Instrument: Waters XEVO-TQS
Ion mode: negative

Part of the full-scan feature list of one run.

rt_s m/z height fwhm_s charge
440 59.331 9.0e6 16 -
440 154.499 5.8e6 14 -
443 58.947 2.4e7 18 -
443 213.286 8.2e6 29 -
443 219.562 5.5e6 12 -
447 213.030 1.1e7 27 -
457 58.819 2.2e7 14 -
457 213.414 9.0e6 8 -
457 213.350 8.8e6 18 -
457 213.478 5.9e6 12 -
457 173.455 5.8e6 10 -
459 59.203 1.8e7 16 -
459 59.139 1.8e7 16 -
459 59.267 1.7e7 14 -
459 59.011 1.6e7 14 -
459 59.331 1.1e7 12 -
459 58.563 1.1e7 14 -
459 168.331 5.7e6 12 -
459 173.391 5.1e6 16 -
461 172.750 1.4e7 31 -
461 263.234 7.0e6 10 -
461 155.267 6.6e6 16 -
463 58.755 1.9e7 14 -
463 58.691 1.7e7 14 -
463 58.627 1.5e7 14 -
463 172.686 1.3e7 14 -
463 169.484 1.1e7 16 -
463 58.499 9.7e6 14 -
463 173.326 8.9e6 18 -
463 154.947 8.5e6 18 -
463 155.011 7.6e6 18 -
463 219.177 7.2e6 12 -
463 155.203 6.0e6 22 -
465 173.262 1.3e7 18 -
465 155.139 9.1e6 24 -
465 169.548 5.3e6 18 -
467 219.434 5.6e6 24 -
469 232.817 5.8e6 20 -
475 263.298 5.2e6 10 -
477 212.966 1.2e7 8 -
477 233.265 5.0e6 16 -
479 59.267 1.5e7 12 -
479 58.499 1.2e7 16 -
479 59.331 1.1e7 12 -
479 154.691 8.9e6 18 -
479 154.627 7.9e6 22 -
479 154.563 5.9e6 14 -
481 58.819 3.1e7 12 -
481 58.883 2.4e7 14 -
481 58.755 2.3e7 12 -
481 58.691 2.1e7 10 -
481 58.947 2.1e7 14 -
481 59.075 2.0e7 10 -
481 58.627 1.9e7 10 -
481 59.011 1.7e7 12 -
481 58.563 1.4e7 14 -
481 219.113 6.9e6 18 -
481 155.331 5.4e6 14 -
483 169.292 4.7e7 10 -
483 169.356 3.6e7 10 -
483 169.420 1.8e7 14 -
483 212.582 9.8e6 10 -
483 58.434 6.6e6 12 -
483 212.518 6.6e6 14 -
483 169.548 6.4e6 14 -
485 169.484 1.3e7 16 -
485 212.710 9.7e6 10 -
485 154.755 9.0e6 33 -
485 212.646 8.6e6 10 -
485 212.774 8.5e6 10 -
485 212.838 8.2e6 16 -
485 232.945 6.0e6 10 -
485 233.137 5.4e6 31 -
487 154.819 7.8e6 37 -
493 218.921 5.8e6 51 -
502 168.844 8.2e7 16 -
502 168.908 7.3e7 10 -
502 168.780 6.9e7 16 -
502 168.972 6.4e7 22 -
502 58.819 2.1e7 16 -
502 59.139 1.8e7 14 -
502 58.947 1.8e7 14 -
502 58.755 1.7e7 14 -
502 59.203 1.5e7 16 -
502 59.331 1.1e7 16 -
502 173.391 5.8e6 16 -
502 118.764 5.5e6 20 -
502 118.828 5.2e6 18 -
504 59.075 1.7e7 12 -
504 58.627 1.6e7 14 -
504 58.691 1.5e7 16 -
504 58.434 6.7e6 12 -
504 213.350 6.1e6 31 -
506 173.070 1.3e7 41 -
506 169.484 1.2e7 12 -
506 172.494 1.1e7 16 -
506 155.267 6.9e6 18 -
506 119.084 5.2e6 16 -
506 219.434 5.0e6 37 -
508 169.356 2.9e7 14 -
